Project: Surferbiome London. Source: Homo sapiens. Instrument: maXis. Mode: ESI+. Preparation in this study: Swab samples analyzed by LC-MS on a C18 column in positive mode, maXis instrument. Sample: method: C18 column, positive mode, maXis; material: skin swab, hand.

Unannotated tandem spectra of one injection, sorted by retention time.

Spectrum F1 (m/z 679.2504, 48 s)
mass/charge & norm. int. \\
113.0984 & 27 \\
224.0961 & 24 \\
243.0990 & 34 \\
283.1365 & 24 \\
284.1208 & 26 \\
337.1039 & 680 \\
338.1075 & 82 \\
365.1356 & 999 \\
365.1833 & 61 \\
366.1399 & 147 \\
366.1962 & 25 \\
367.1436 & 33 \\
402.9835 & 24 \\
598.0511 & 28 \\

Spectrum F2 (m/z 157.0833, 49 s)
mass/charge & norm. int. \\
82.9865 & 170 \\
95.0447 & 107 \\
97.0300 & 151 \\
97.0655 & 111 \\
97.9877 & 114 \\
98.0645 & 147 \\
102.0551 & 111 \\
105.0305 & 162 \\
111.0404 & 111 \\
111.1159 & 111 \\
116.9745 & 145 \\
141.0509 & 164 \\
149.0003 & 126 \\
157.0834 & 999 \\

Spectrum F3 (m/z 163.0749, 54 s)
mass/charge & norm. int. \\
97.9889 & 166 \\
105.0325 & 407 \\
106.0321 & 102 \\
113.1303 & 192 \\
119.0454 & 146 \\
123.0807 & 105 \\
127.0770 & 218 \\
133.9814 & 161 \\
135.0465 & 100 \\
135.0766 & 92 \\
139.0303 & 143 \\
145.0852 & 138 \\
147.0607 & 87 \\
163.0730 & 999 \\

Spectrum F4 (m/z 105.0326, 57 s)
mass/charge & norm. int. \\
104.1037 & 140 \\
105.0318 & 999 \\
105.0718 & 145 \\
105.1428 & 37 \\

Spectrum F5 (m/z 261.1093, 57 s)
mass/charge & norm. int. \\
81.0370 & 183 \\
95.0467 & 174 \\
109.0989 & 192 \\
139.0773 & 221 \\
142.8130 & 183 \\
143.1067 & 253 \\
163.0964 & 229 \\
183.1032 & 177 \\
214.1485 & 200 \\
215.1270 & 235 \\
225.1456 & 215 \\
241.2711 & 215 \\
243.1280 & 215 \\
261.1113 & 999 \\

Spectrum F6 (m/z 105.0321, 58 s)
mass/charge & norm. int. \\
84.9594 & 178 \\
105.0335 & 999 \\

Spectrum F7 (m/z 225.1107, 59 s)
mass/charge & norm. int. \\
95.0836 & 175 \\
105.0331 & 163 \\
112.0525 & 163 \\
113.9594 & 160 \\
127.1080 & 189 \\
141.9401 & 242 \\
143.1172 & 224 \\
155.1060 & 160 \\
163.0434 & 157 \\
165.0569 & 169 \\
167.0717 & 230 \\
169.0908 & 160 \\
197.1145 & 178 \\
225.1105 & 999 \\

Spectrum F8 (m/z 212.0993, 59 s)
mass/charge & norm. int. \\
99.0493 & 45 \\
105.0321 & 399 \\
106.0357 & 72 \\
115.0817 & 43 \\
133.0809 & 49 \\
133.0970 & 55 \\
149.0597 & 999 \\
150.0630 & 127 \\
150.0881 & 46 \\
151.0666 & 47 \\
153.0881 & 91 \\
177.1248 & 47 \\
195.1256 & 65 \\
196.1111 & 47 \\

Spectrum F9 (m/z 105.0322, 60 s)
mass/charge & norm. int. \\
77.0379 & 129 \\
90.0163 & 120 \\
97.0260 & 20 \\
103.0517 & 143 \\
105.0338 & 999 \\

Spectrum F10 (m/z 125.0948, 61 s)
mass/charge & norm. int. \\
79.0540 & 320 \\
83.0844 & 380 \\
87.9909 & 238 \\
91.0547 & 394 \\
106.0702 & 367 \\
107.0867 & 523 \\
108.0405 & 353 \\
108.0901 & 313 \\
121.8796 & 462 \\
125.0937 & 999 \\

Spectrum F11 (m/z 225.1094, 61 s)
mass/charge & norm. int. \\
105.0393 & 397 \\
109.0657 & 343 \\
119.0455 & 710 \\
122.0662 & 415 \\
123.0764 & 343 \\
127.0710 & 355 \\
127.1099 & 355 \\
143.1054 & 409 \\
159.9687 & 385 \\
183.1086 & 391 \\
189.1507 & 373 \\
191.0775 & 355 \\
209.1500 & 361 \\
225.1102 & 999 \\

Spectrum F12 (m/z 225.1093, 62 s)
mass/charge & norm. int. \\
95.0545 & 242 \\
99.0405 & 336 \\
105.0285 & 367 \\
109.0984 & 250 \\
113.0690 & 324 \\
123.1028 & 269 \\
149.0610 & 449 \\
153.0973 & 312 \\
161.0944 & 265 \\
189.0959 & 273 \\
192.0789 & 238 \\
208.0659 & 300 \\
209.1512 & 269 \\
225.1125 & 999 \\

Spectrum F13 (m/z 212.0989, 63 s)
mass/charge & norm. int. \\
99.0433 & 38 \\
99.9673 & 38 \\
105.0324 & 476 \\
106.0359 & 59 \\
123.1137 & 40 \\
125.0596 & 37 \\
149.0595 & 999 \\
149.0998 & 51 \\
150.0625 & 243 \\
151.0358 & 55 \\
165.0512 & 37 \\
170.0044 & 42 \\
175.1145 & 68 \\
195.1192 & 45 \\

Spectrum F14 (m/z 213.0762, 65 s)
mass/charge & norm. int. \\
105.0327 & 336 \\
107.0509 & 486 \\
111.0446 & 316 \\
125.0591 & 432 \\
149.0556 & 312 \\
149.9018 & 289 \\
150.0615 & 999 \\
153.0431 & 293 \\
167.0301 & 281 \\
170.1262 & 293 \\
192.0925 & 297 \\
195.1011 & 524 \\
195.9579 & 285 \\
213.0776 & 648 \\

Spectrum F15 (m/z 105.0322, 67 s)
mass/charge & norm. int. \\
78.2289 & 225 \\
78.6567 & 147 \\
97.0279 & 231 \\
105.0308 & 999 \\

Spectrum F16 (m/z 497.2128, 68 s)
mass/charge & norm. int. \\
183.1246 & 65 \\
185.0794 & 173 \\
225.1093 & 52 \\
235.0285 & 61 \\
304.6916 & 57 \\
311.1095 & 56 \\
317.1410 & 56 \\
337.1042 & 999 \\
338.1089 & 299 \\
339.1100 & 113 \\
348.1351 & 51 \\
365.1345 & 142 \\
366.1462 & 71 \\
439.2395 & 51 \\

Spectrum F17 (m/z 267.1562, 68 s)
mass/charge & norm. int. \\
99.0453 & 201 \\
127.1137 & 235 \\
136.0347 & 215 \\
153.9939 & 211 \\
167.1012 & 329 \\
191.1158 & 194 \\
193.0952 & 268 \\
209.0833 & 245 \\
209.1175 & 359 \\
215.1385 & 221 \\
218.0552 & 225 \\
223.0026 & 208 \\
251.1298 & 208 \\
267.1578 & 999 \\

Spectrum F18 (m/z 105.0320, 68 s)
mass/charge & norm. int. \\
78.9673 & 109 \\
84.9593 & 116 \\
96.0494 & 182 \\
100.9716 & 13 \\
105.0317 & 999 \\

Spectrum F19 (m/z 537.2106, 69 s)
mass/charge & norm. int. \\
188.8691 & 80 \\
223.1071 & 71 \\
225.1101 & 192 \\
236.0964 & 93 \\
261.1089 & 84 \\
267.1273 & 80 \\
276.0573 & 98 \\
335.7797 & 80 \\
337.1048 & 999 \\
337.1529 & 72 \\
338.1088 & 181 \\
365.1353 & 229 \\
370.9498 & 71 \\
381.0794 & 76 \\

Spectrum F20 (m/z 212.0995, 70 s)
mass/charge & norm. int. \\
93.0343 & 37 \\
105.0320 & 257 \\
106.0350 & 34 \\
107.0366 & 57 \\
125.0634 & 42 \\
137.1150 & 36 \\
148.9664 & 35 \\
149.0603 & 999 \\
150.0622 & 165 \\
151.0254 & 38 \\
153.0531 & 37 \\
165.0546 & 83 \\
196.8523 & 35 \\
209.0852 & 36 \\

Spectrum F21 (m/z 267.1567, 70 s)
mass/charge & norm. int. \\
127.0712 & 233 \\
167.1038 & 242 \\
170.0616 & 270 \\
173.1107 & 254 \\
175.0358 & 254 \\
193.0140 & 254 \\
193.7825 & 242 \\
205.0349 & 266 \\
207.0923 & 291 \\
207.1209 & 246 \\
221.1484 & 274 \\
233.0671 & 233 \\
239.1730 & 237 \\
267.1591 & 999 \\

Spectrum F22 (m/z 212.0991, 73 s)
mass/charge & norm. int. \\
90.9445 & 38 \\
105.0315 & 361 \\
106.0352 & 82 \\
125.0585 & 41 \\
125.0956 & 44 \\
135.0777 & 43 \\
149.0366 & 39 \\
149.0597 & 999 \\
150.0617 & 132 \\
150.0819 & 40 \\
151.0413 & 61 \\
153.0922 & 40 \\
165.0546 & 49 \\
195.0693 & 58 \\

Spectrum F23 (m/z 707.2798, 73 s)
mass/charge & norm. int. \\
145.0641 & 203 \\
163.0707 & 178 \\
231.0651 & 203 \\
251.0948 & 211 \\
363.0779 & 240 \\
365.1360 & 999 \\
366.1361 & 410 \\
366.1942 & 207 \\
367.2106 & 178 \\
391.1326 & 211 \\
473.9655 & 185 \\
504.1400 & 178 \\
532.0909 & 214 \\
536.1199 & 233 \\

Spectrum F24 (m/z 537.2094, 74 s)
mass/charge & norm. int. \\
151.9777 & 116 \\
178.8431 & 130 \\
181.1179 & 126 \\
204.0872 & 110 \\
225.1071 & 433 \\
226.1107 & 165 \\
252.0882 & 112 \\
267.0427 & 112 \\
311.1549 & 128 \\
325.1975 & 151 \\
337.1050 & 999 \\
338.1054 & 405 \\
339.1046 & 130 \\
426.0911 & 110 \\

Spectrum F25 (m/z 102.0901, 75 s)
mass/charge & norm. int. \\
88.0245 & 999 \\
97.0259 & 213 \\
100.0329 & 726 \\
102.0894 & 486 \\

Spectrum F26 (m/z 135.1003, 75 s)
mass/charge & norm. int. \\
89.0580 & 648 \\
106.0577 & 285 \\
107.0488 & 227 \\
107.1002 & 219 \\
117.0908 & 268 \\
123.0255 & 227 \\
135.1005 & 999 \\

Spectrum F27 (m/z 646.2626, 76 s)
mass/charge & norm. int. \\
123.0453 & 79 \\
149.0585 & 999 \\
150.0625 & 125 \\
251.1989 & 74 \\
268.1515 & 74 \\
315.1206 & 420 \\
315.1544 & 85 \\
332.1517 & 102 \\
332.2047 & 88 \\
336.1838 & 80 \\
337.1058 & 269 \\
353.0390 & 79 \\
471.1180 & 83 \\
477.0779 & 76 \\

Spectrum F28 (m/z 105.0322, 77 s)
mass/charge & norm. int. \\
80.0450 & 13 \\
91.8397 & 13 \\
93.7662 & 71 \\
102.5276 & 122 \\
105.0318 & 999 \\

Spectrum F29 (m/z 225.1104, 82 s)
mass/charge & norm. int. \\
105.0306 & 175 \\
121.1018 & 190 \\
125.0225 & 181 \\
125.0758 & 196 \\
127.1101 & 181 \\
141.9595 & 184 \\
143.1093 & 229 \\
156.0930 & 175 \\
169.0883 & 211 \\
185.0802 & 184 \\
206.0780 & 244 \\
207.1781 & 238 \\
216.9853 & 193 \\
225.1083 & 999 \\

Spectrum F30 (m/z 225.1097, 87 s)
mass/charge & norm. int. \\
79.0539 & 303 \\
111.0404 & 303 \\
127.1143 & 303 \\
153.0529 & 284 \\
158.1259 & 322 \\
163.0607 & 312 \\
169.0571 & 298 \\
173.0844 & 336 \\
184.1023 & 289 \\
188.1403 & 308 \\
207.1064 & 365 \\
209.0849 & 488 \\
209.1549 & 379 \\
225.1065 & 999 \\

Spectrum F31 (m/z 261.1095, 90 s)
mass/charge & norm. int. \\
116.9293 & 704 \\
125.0862 & 961 \\
138.0685 & 807 \\
153.0898 & 999 \\
178.9415 & 832 \\
179.0372 & 820 \\
179.1064 & 820 \\
180.0921 & 756 \\
205.1201 & 743 \\
226.1512 & 717 \\
227.1238 & 756 \\
236.9032 & 794 \\
251.0792 & 871 \\
258.0342 & 704 \\

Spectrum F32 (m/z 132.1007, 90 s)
mass/charge & norm. int. \\
86.0949 & 666 \\
86.9330 & 41 \\
87.0980 & 78 \\
96.0883 & 87 \\
113.0561 & 107 \\
115.0774 & 71 \\
132.1008 & 999 \\

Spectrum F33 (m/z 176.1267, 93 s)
mass/charge & norm. int. \\
97.0656 & 182 \\
99.0798 & 214 \\
111.0824 & 197 \\
112.0945 & 162 \\
113.0944 & 159 \\
131.0865 & 168 \\
136.0695 & 177 \\
140.0777 & 174 \\
141.0919 & 999 \\
142.0955 & 168 \\
151.9386 & 209 \\
159.1008 & 805 \\
166.0467 & 203 \\
176.1259 & 177 \\

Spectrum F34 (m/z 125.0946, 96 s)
mass/charge & norm. int. \\
79.0503 & 432 \\
81.0691 & 576 \\
84.9556 & 405 \\
102.9668 & 549 \\
103.0758 & 198 \\
106.9954 & 207 \\
107.0859 & 594 \\
125.0916 & 999 \\

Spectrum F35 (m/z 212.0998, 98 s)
mass/charge & norm. int. \\
82.0222 & 44 \\
105.0325 & 313 \\
106.0372 & 40 \\
107.0847 & 56 \\
125.0544 & 62 \\
136.1204 & 38 \\
149.0590 & 999 \\
150.0612 & 204 \\
153.0972 & 41 \\
155.0742 & 47 \\
166.0594 & 39 \\
171.1077 & 44 \\
184.1103 & 45 \\
195.1065 & 62 \\

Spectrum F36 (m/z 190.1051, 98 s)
mass/charge & norm. int. \\
101.0614 & 440 \\
105.0366 & 361 \\
109.0697 & 361 \\
130.0869 & 467 \\
130.9703 & 375 \\
132.0988 & 473 \\
147.0822 & 368 \\
155.0708 & 802 \\
159.0446 & 467 \\
167.9732 & 427 \\
168.0557 & 493 \\
171.0988 & 368 \\
173.0799 & 999 \\
173.1131 & 500 \\

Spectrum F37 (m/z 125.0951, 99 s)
mass/charge & norm. int. \\
84.9629 & 999 \\
113.9626 & 322 \\
125.0943 & 677 \\

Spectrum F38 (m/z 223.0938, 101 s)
mass/charge & norm. int. \\
88.0542 & 137 \\
109.0989 & 156 \\
115.0838 & 151 \\
135.0372 & 156 \\
137.0544 & 167 \\
142.9650 & 167 \\
149.0901 & 151 \\
187.1025 & 140 \\
200.0557 & 162 \\
205.1173 & 137 \\
207.1086 & 172 \\
207.1694 & 151 \\
211.0701 & 162 \\
223.0958 & 999 \\

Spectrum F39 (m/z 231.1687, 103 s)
mass/charge & norm. int. \\
97.0631 & 700 \\
105.0314 & 746 \\
111.0823 & 700 \\
124.0889 & 804 \\
149.0585 & 758 \\
155.1034 & 746 \\
166.0978 & 987 \\
170.1143 & 781 \\
171.0949 & 792 \\
172.0737 & 999 \\
176.0733 & 769 \\
188.1320 & 884 \\
189.0629 & 746 \\
231.1649 & 804 \\

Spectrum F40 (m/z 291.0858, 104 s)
mass/charge & norm. int. \\
123.0431 & 708 \\
127.0755 & 430 \\
132.1012 & 708 \\
139.0371 & 632 \\
141.0910 & 790 \\
158.0934 & 480 \\
163.0403 & 436 \\
165.0559 & 424 \\
207.0661 & 557 \\
226.0855 & 506 \\
249.0674 & 436 \\
269.1909 & 480 \\
289.1657 & 398 \\
291.0892 & 999 \\

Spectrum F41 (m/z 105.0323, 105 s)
mass/charge & norm. int. \\
82.8182 & 205 \\
100.9177 & 266 \\
105.0315 & 999 \\

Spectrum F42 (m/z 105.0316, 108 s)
mass/charge & norm. int. \\
79.0185 & 389 \\
105.0333 & 999 \\

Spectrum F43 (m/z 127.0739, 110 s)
mass/charge & norm. int. \\
81.0698 & 577 \\
84.9593 & 649 \\
98.9998 & 546 \\
108.0425 & 484 \\
109.0657 & 433 \\
109.0989 & 773 \\
127.0747 & 999 \\

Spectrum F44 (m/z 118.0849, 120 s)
mass/charge & norm. int. \\
80.9027 & 284 \\
101.0555 & 221 \\
118.0879 & 999 \\

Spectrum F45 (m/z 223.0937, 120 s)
mass/charge & norm. int. \\
136.0857 & 53 \\
151.1066 & 65 \\
163.1115 & 54 \\
165.1003 & 51 \\
177.0928 & 62 \\
179.1118 & 52 \\
183.0438 & 63 \\
192.1063 & 52 \\
204.0567 & 57 \\
205.0945 & 56 \\
206.0664 & 78 \\
207.1007 & 58 \\
221.0595 & 71 \\
223.0942 & 999 \\

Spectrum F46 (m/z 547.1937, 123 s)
mass/charge & norm. int. \\
163.0724 & 43 \\
230.0995 & 39 \\
233.0154 & 41 \\
233.0754 & 127 \\
233.1501 & 45 \\
249.0801 & 40 \\
249.8242 & 48 \\
337.1047 & 999 \\
338.1075 & 147 \\
339.1126 & 40 \\
365.1410 & 45 \\
370.1156 & 41 \\
373.3695 & 39 \\
530.2316 & 52 \\

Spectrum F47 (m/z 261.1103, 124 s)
mass/charge & norm. int. \\
120.0910 & 132 \\
146.0452 & 140 \\
147.0766 & 132 \\
147.1113 & 138 \\
153.0899 & 236 \\
155.1085 & 130 \\
171.1000 & 156 \\
184.1348 & 146 \\
199.0982 & 142 \\
209.1182 & 138 \\
227.1300 & 212 \\
235.0540 & 134 \\
243.1334 & 136 \\
261.1110 & 999 \\

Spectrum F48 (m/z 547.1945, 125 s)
mass/charge & norm. int. \\
86.0955 & 39 \\
187.0948 & 41 \\
199.0589 & 43 \\
231.1289 & 41 \\
233.0784 & 112 \\
233.1186 & 53 \\
234.0757 & 66 \\
235.0925 & 75 \\
291.8629 & 41 \\
307.1149 & 45 \\
337.1051 & 999 \\
338.1087 & 235 \\
339.1119 & 53 \\
365.1354 & 57 \\

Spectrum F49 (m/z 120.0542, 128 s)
mass/charge & norm. int. \\
79.0556 & 81 \\
92.0455 & 70 \\
93.0744 & 105 \\
97.0278 & 120 \\
97.9896 & 100 \\
104.0082 & 122 \\
111.9261 & 76 \\
113.0541 & 33 \\
117.1207 & 94 \\
120.0540 & 999 \\

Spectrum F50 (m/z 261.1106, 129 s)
mass/charge & norm. int. \\
88.0411 & 300 \\
109.0635 & 292 \\
109.1009 & 428 \\
146.0420 & 723 \\
151.1114 & 312 \\
153.0922 & 428 \\
167.1106 & 356 \\
225.1074 & 340 \\
242.1689 & 332 \\
243.1207 & 579 \\
244.1260 & 296 \\
245.1346 & 440 \\
259.1096 & 308 \\
261.1111 & 999 \\

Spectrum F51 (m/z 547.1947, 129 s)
mass/charge & norm. int. \\
123.0828 & 35 \\
138.0662 & 34 \\
163.0749 & 50 \\
233.0794 & 160 \\
234.0832 & 53 \\
261.1061 & 36 \\
282.1574 & 42 \\
285.1690 & 47 \\
317.1549 & 39 \\
337.1034 & 999 \\
338.1078 & 135 \\
338.1621 & 34 \\
339.1108 & 36 \\
367.1612 & 38 \\

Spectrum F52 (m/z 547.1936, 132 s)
mass/charge & norm. int. \\
160.9884 & 48 \\
179.0692 & 42 \\
187.0946 & 57 \\
204.1363 & 44 \\
225.0734 & 45 \\
233.0783 & 101 \\
249.1114 & 63 \\
285.1688 & 73 \\
337.1054 & 999 \\
338.1063 & 181 \\
339.1045 & 77 \\
365.1364 & 113 \\
398.2096 & 47 \\
417.0835 & 44 \\

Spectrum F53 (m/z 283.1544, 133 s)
mass/charge & norm. int. \\
114.0901 & 263 \\
139.0748 & 422 \\
171.0844 & 289 \\
181.0484 & 465 \\
199.0224 & 252 \\
201.1296 & 267 \\
207.1408 & 317 \\
221.0596 & 317 \\
247.1367 & 307 \\
249.1497 & 325 \\
266.1718 & 314 \\
277.0224 & 260 \\
281.1935 & 270 \\
283.1513 & 999 \\

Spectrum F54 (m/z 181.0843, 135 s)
mass/charge & norm. int. \\
93.0705 & 319 \\
95.0815 & 325 \\
97.0239 & 223 \\
97.0630 & 227 \\
99.0410 & 220 \\
113.9605 & 217 \\
123.0787 & 276 \\
124.0794 & 237 \\
135.0780 & 217 \\
159.9684 & 352 \\
162.0139 & 240 \\
164.1080 & 299 \\
165.0942 & 480 \\
181.0828 & 999 \\

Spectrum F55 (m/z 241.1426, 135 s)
mass/charge & norm. int. \\
99.0458 & 147 \\
123.0784 & 210 \\
128.0161 & 163 \\
138.0614 & 139 \\
140.0657 & 141 \\
163.0758 & 177 \\
164.0800 & 220 \\
181.0847 & 235 \\
220.0674 & 145 \\
223.1351 & 226 \\
223.2132 & 194 \\
225.1118 & 379 \\
225.1493 & 210 \\
241.1393 & 999 \\

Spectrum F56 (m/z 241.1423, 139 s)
mass/charge & norm. int. \\
99.0393 & 152 \\
113.0596 & 155 \\
117.0906 & 130 \\
123.0812 & 134 \\
137.0921 & 128 \\
173.0033 & 130 \\
179.0744 & 132 \\
183.0985 & 140 \\
197.1262 & 200 \\
213.0798 & 155 \\
223.1349 & 206 \\
223.1570 & 138 \\
225.1482 & 130 \\
241.1411 & 999 \\

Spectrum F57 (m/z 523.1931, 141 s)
mass/charge & norm. int. \\
172.0634 & 53 \\
195.1025 & 167 \\
209.0768 & 67 \\
227.1628 & 64 \\
251.1243 & 108 \\
267.1226 & 76 \\
281.1355 & 118 \\
283.1582 & 77 \\
321.1332 & 54 \\
337.1048 & 999 \\
337.1511 & 77 \\
338.1073 & 170 \\
415.1250 & 61 \\
426.1199 & 48 \\

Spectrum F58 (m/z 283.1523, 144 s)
mass/charge & norm. int. \\
99.0456 & 123 \\
105.0685 & 141 \\
127.0756 & 173 \\
163.1089 & 124 \\
167.1090 & 99 \\
183.1074 & 97 \\
247.1301 & 177 \\
249.1541 & 97 \\
264.1014 & 173 \\
265.1437 & 261 \\
267.1606 & 132 \\
267.1830 & 94 \\
276.2124 & 113 \\
283.1499 & 999 \\

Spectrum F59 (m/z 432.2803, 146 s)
mass/charge & norm. int. \\
133.0858 & 686 \\
169.0869 & 602 \\
177.1141 & 548 \\
224.0963 & 566 \\
233.0766 & 927 \\
246.1573 & 475 \\
261.1077 & 584 \\
277.0984 & 470 \\
303.0836 & 512 \\
324.1208 & 559 \\
415.2542 & 842 \\
416.2692 & 999 \\
430.2373 & 475 \\
432.2828 & 885 \\

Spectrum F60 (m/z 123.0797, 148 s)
mass/charge & norm. int. \\
79.0521 & 178 \\
80.0680 & 163 \\
81.0688 & 160 \\
93.0591 & 128 \\
95.0544 & 173 \\
95.0828 & 299 \\
95.1028 & 175 \\
105.0685 & 254 \\
123.0778 & 999 \\

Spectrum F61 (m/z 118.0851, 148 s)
mass/charge & norm. int. \\
75.0633 & 59 \\
100.9955 & 249 \\
113.9626 & 201 \\
118.0849 & 999 \\

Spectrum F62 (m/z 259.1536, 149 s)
mass/charge & norm. int. \\
101.0563 & 605 \\
107.0817 & 323 \\
123.0813 & 551 \\
137.0567 & 319 \\
137.0963 & 303 \\
151.0723 & 415 \\
207.1436 & 410 \\
212.0850 & 299 \\
223.1283 & 547 \\
223.1658 & 303 \\
241.1047 & 410 \\
243.1235 & 427 \\
244.1323 & 394 \\
259.1564 & 999 \\

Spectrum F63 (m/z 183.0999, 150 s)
mass/charge & norm. int. \\
107.0489 & 189 \\
109.0628 & 295 \\
110.0394 & 197 \\
123.0856 & 186 \\
125.0580 & 191 \\
127.0062 & 180 \\
137.0974 & 343 \\
141.0959 & 220 \\
142.0965 & 189 \\
157.1252 & 197 \\
159.9723 & 186 \\
165.0912 & 386 \\
167.1680 & 183 \\
183.1003 & 999 \\

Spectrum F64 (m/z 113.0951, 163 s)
mass/charge & norm. int. \\
95.0841 & 999 \\
95.1242 & 57 \\
96.0805 & 131 \\
113.0945 & 525 \\

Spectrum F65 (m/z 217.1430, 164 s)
mass/charge & norm. int. \\
97.0977 & 127 \\
117.0905 & 70 \\
125.0932 & 142 \\
173.0794 & 69 \\
173.1357 & 83 \\
181.0830 & 118 \\
183.0987 & 131 \\
189.0861 & 138 \\
196.0885 & 96 \\
198.1292 & 72 \\
200.0977 & 99 \\
201.1112 & 143 \\
215.1470 & 73 \\
217.1440 & 999 \\

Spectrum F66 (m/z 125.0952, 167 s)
mass/charge & norm. int. \\
81.0672 & 127 \\
83.0824 & 61 \\
97.0625 & 98 \\
97.0981 & 151 \\
102.8760 & 68 \\
106.0045 & 79 \\
107.0845 & 79 \\
108.0879 & 90 \\
110.9775 & 89 \\
118.9586 & 49 \\
125.0946 & 999 \\

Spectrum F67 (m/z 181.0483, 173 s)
mass/charge & norm. int. \\
109.1007 & 39 \\
110.0345 & 57 \\
120.0472 & 40 \\
120.0907 & 40 \\
121.0949 & 38 \\
125.0578 & 100 \\
138.0287 & 45 \\
139.0699 & 41 \\
142.0241 & 71 \\
153.0552 & 43 \\
159.9685 & 49 \\
165.0869 & 60 \\
171.0657 & 45 \\
181.0478 & 999 \\

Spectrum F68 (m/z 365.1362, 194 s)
mass/charge & norm. int. \\
89.0587 & 157 \\
99.0769 & 152 \\
132.0623 & 138 \\
133.0816 & 201 \\
136.1111 & 143 \\
139.0771 & 161 \\
165.0871 & 140 \\
249.1786 & 175 \\
263.1265 & 152 \\
311.2179 & 213 \\
331.1837 & 215 \\
363.1424 & 240 \\
363.1830 & 395 \\
365.1398 & 999 \\

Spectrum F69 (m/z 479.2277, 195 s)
mass/charge & norm. int. \\
107.0479 & 999 \\
133.0633 & 207 \\
137.0194 & 86 \\
147.0791 & 127 \\
161.0929 & 130 \\
173.0551 & 105 \\
187.1119 & 344 \\
267.1560 & 111 \\
281.1537 & 501 \\
282.1594 & 231 \\
299.1650 & 164 \\
305.1491 & 95 \\
317.1704 & 120 \\
477.2280 & 88 \\

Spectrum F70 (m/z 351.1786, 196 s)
mass/charge & norm. int. \\
108.0921 & 64 \\
135.0442 & 65 \\
149.0959 & 90 \\
175.1198 & 65 \\
196.1026 & 99 \\
209.1183 & 70 \\
211.1430 & 76 \\
233.1188 & 71 \\
304.1878 & 177 \\
333.2979 & 117 \\
334.3095 & 67 \\
349.1603 & 159 \\
349.2018 & 79 \\
351.1790 & 999 \\

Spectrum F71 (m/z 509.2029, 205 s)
mass/charge & norm. int. \\
140.0438 & 48 \\
155.0715 & 26 \\
181.0082 & 31 \\
181.0491 & 999 \\
182.0522 & 144 \\
199.0602 & 84 \\
267.1226 & 32 \\
299.1469 & 76 \\
301.1505 & 27 \\
302.1015 & 30 \\
325.0917 & 52 \\
343.1015 & 204 \\
344.1054 & 47 \\
507.2654 & 39 \\

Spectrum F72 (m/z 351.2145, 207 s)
mass/charge & norm. int. \\
136.0856 & 62 \\
199.1177 & 64 \\
202.0908 & 59 \\
207.1330 & 68 \\
235.0970 & 147 \\
277.1577 & 91 \\
317.2221 & 64 \\
333.2032 & 79 \\
333.2950 & 71 \\
334.2039 & 76 \\
335.1568 & 69 \\
349.1620 & 127 \\
349.1984 & 130 \\
351.2133 & 999 \\

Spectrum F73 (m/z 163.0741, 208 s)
mass/charge & norm. int. \\
84.9574 & 270 \\
105.0307 & 490 \\
105.9124 & 137 \\
107.0653 & 195 \\
118.0929 & 184 \\
120.0713 & 170 \\
123.0409 & 170 \\
127.0867 & 206 \\
130.0166 & 173 \\
132.0532 & 173 \\
145.0666 & 173 \\
149.0099 & 177 \\
161.0161 & 162 \\
163.0765 & 999 \\

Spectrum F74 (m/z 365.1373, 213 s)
mass/charge & norm. int. \\
85.0253 & 113 \\
95.0816 & 113 \\
124.0862 & 119 \\
139.0795 & 124 \\
203.0897 & 180 \\
236.0963 & 131 \\
329.1397 & 129 \\
331.1443 & 118 \\
331.1882 & 124 \\
345.1930 & 239 \\
349.1984 & 244 \\
349.2325 & 191 \\
363.1746 & 212 \\
365.1375 & 999 \\

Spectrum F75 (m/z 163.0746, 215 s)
mass/charge & norm. int. \\
79.0044 & 303 \\
86.0272 & 382 \\
95.0448 & 382 \\
105.0331 & 606 \\
106.0352 & 701 \\
120.0822 & 174 \\
123.0762 & 270 \\
131.0523 & 281 \\
131.9322 & 34 \\
139.0162 & 270 \\
142.9935 & 73 \\
153.0210 & 326 \\
163.0762 & 999 \\

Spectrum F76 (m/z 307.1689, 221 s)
mass/charge & norm. int. \\
95.0816 & 164 \\
107.0477 & 688 \\
131.0503 & 478 \\
133.0628 & 300 \\
147.0365 & 128 \\
147.0787 & 147 \\
173.0982 & 428 \\
187.1147 & 240 \\
189.1295 & 152 \\
193.1326 & 128 \\
290.1367 & 130 \\
291.1596 & 169 \\
291.1953 & 165 \\
307.1700 & 999 \\

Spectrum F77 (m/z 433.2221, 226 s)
mass/charge & norm. int. \\
107.0494 & 359 \\
125.0933 & 409 \\
155.1047 & 373 \\
217.1005 & 370 \\
233.0784 & 540 \\
243.1475 & 423 \\
307.1708 & 564 \\
349.1770 & 402 \\
388.2672 & 397 \\
415.1932 & 388 \\
415.2345 & 452 \\
417.2142 & 361 \\
431.2220 & 405 \\
433.2241 & 999 \\

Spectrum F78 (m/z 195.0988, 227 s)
mass/charge & norm. int. \\
85.0600 & 72 \\
88.8805 & 88 \\
91.9025 & 64 \\
99.0452 & 104 \\
112.8702 & 95 \\
127.0328 & 74 \\
133.1083 & 69 \\
155.0018 & 69 \\
155.1082 & 78 \\
174.0689 & 77 \\
176.0890 & 99 \\
178.0676 & 67 \\
178.1206 & 82 \\
195.1005 & 999 \\

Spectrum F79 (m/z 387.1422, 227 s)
mass/charge & norm. int. \\
153.1143 & 448 \\
167.0712 & 999 \\
167.0899 & 464 \\
167.1063 & 452 \\
176.0468 & 393 \\
191.0633 & 492 \\
262.0619 & 448 \\
276.0732 & 429 \\
319.0928 & 452 \\
337.1053 & 732 \\
338.1119 & 393 \\
351.2151 & 680 \\
385.2189 & 535 \\
387.1366 & 822 \\

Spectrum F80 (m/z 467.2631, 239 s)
mass/charge & norm. int. \\
149.0963 & 238 \\
173.1166 & 243 \\
179.1036 & 240 \\
213.1115 & 238 \\
261.1069 & 413 \\
261.1188 & 204 \\
349.1614 & 273 \\
349.1965 & 222 \\
413.2174 & 257 \\
431.2286 & 452 \\
449.2526 & 234 \\
450.2261 & 218 \\
465.2458 & 540 \\
467.2660 & 999 \\

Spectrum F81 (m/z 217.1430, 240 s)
mass/charge & norm. int. \\
85.0618 & 170 \\
105.0324 & 224 \\
109.0995 & 184 \\
125.0933 & 189 \\
135.1162 & 269 \\
153.1273 & 229 \\
154.1269 & 189 \\
173.1156 & 160 \\
181.1192 & 322 \\
199.1312 & 394 \\
199.1557 & 240 \\
199.9964 & 173 \\
204.0505 & 186 \\
217.1443 & 999 \\

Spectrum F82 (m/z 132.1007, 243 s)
mass/charge & norm. int. \\
86.0946 & 546 \\
86.1100 & 99 \\
87.0997 & 92 \\
88.0074 & 42 \\
114.9663 & 56 \\
132.1000 & 999 \\

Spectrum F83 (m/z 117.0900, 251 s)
mass/charge & norm. int. \\
77.8723 & 346 \\
77.9057 & 653 \\
99.8561 & 519 \\
114.9729 & 999 \\

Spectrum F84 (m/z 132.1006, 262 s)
mass/charge & norm. int. \\
86.0947 & 872 \\
87.1003 & 133 \\
113.9647 & 256 \\
129.9236 & 103 \\
132.1011 & 999 \\

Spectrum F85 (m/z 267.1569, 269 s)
mass/charge & norm. int. \\
99.0809 & 470 \\
111.0426 & 396 \\
119.0888 & 375 \\
121.0995 & 550 \\
169.0701 & 380 \\
173.1315 & 365 \\
183.1026 & 380 \\
196.1249 & 380 \\
248.1272 & 391 \\
249.1480 & 507 \\
249.1892 & 476 \\
251.1610 & 407 \\
256.1029 & 455 \\
267.1574 & 999 \\

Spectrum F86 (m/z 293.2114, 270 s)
mass/charge & norm. int. \\
99.0453 & 335 \\
119.1083 & 350 \\
120.0909 & 350 \\
120.9726 & 344 \\
151.1090 & 532 \\
217.1608 & 359 \\
235.0497 & 374 \\
261.1248 & 384 \\
266.9939 & 374 \\
275.1665 & 443 \\
276.1924 & 379 \\
277.1769 & 409 \\
277.2153 & 999 \\
293.2145 & 640 \\

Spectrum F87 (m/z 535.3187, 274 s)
mass/charge & norm. int. \\
139.0745 & 180 \\
177.1258 & 169 \\
267.1628 & 166 \\
277.1396 & 147 \\
279.1533 & 146 \\
283.0894 & 140 \\
337.1093 & 159 \\
393.2236 & 156 \\
500.3015 & 146 \\
514.2768 & 131 \\
517.3099 & 170 \\
519.3354 & 227 \\
533.3069 & 359 \\
535.3224 & 999 \\

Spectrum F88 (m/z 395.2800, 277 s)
mass/charge & norm. int. \\
163.1088 & 489 \\
173.1261 & 489 \\
175.1275 & 438 \\
193.1591 & 423 \\
227.1626 & 454 \\
259.2178 & 479 \\
271.1511 & 443 \\
280.0976 & 433 \\
295.2290 & 994 \\
359.1455 & 433 \\
359.2544 & 530 \\
359.6958 & 418 \\
377.2684 & 999 \\
393.2252 & 606 \\

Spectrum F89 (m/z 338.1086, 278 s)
mass/charge & norm. int. \\
95.0797 & 106 \\
96.0786 & 123 \\
127.1069 & 114 \\
141.0911 & 106 \\
175.0856 & 112 \\
179.1065 & 118 \\
181.0610 & 141 \\
205.1629 & 136 \\
238.1809 & 106 \\
290.2113 & 163 \\
304.1609 & 106 \\
320.1855 & 128 \\
336.2251 & 166 \\
338.1083 & 999 \\

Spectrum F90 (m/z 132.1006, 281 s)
mass/charge & norm. int. \\
86.0951 & 634 \\
113.9638 & 88 \\
126.8492 & 14 \\
132.1000 & 999 \\

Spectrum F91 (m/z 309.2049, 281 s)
mass/charge & norm. int. \\
83.0480 & 256 \\
99.8897 & 276 \\
151.0746 & 269 \\
180.9973 & 266 \\
191.1403 & 293 \\
193.1248 & 336 \\
247.2166 & 259 \\
273.1815 & 333 \\
275.1969 & 323 \\
289.1809 & 296 \\
291.1911 & 249 \\
292.1647 & 282 \\
293.2108 & 484 \\
309.2021 & 999 \\
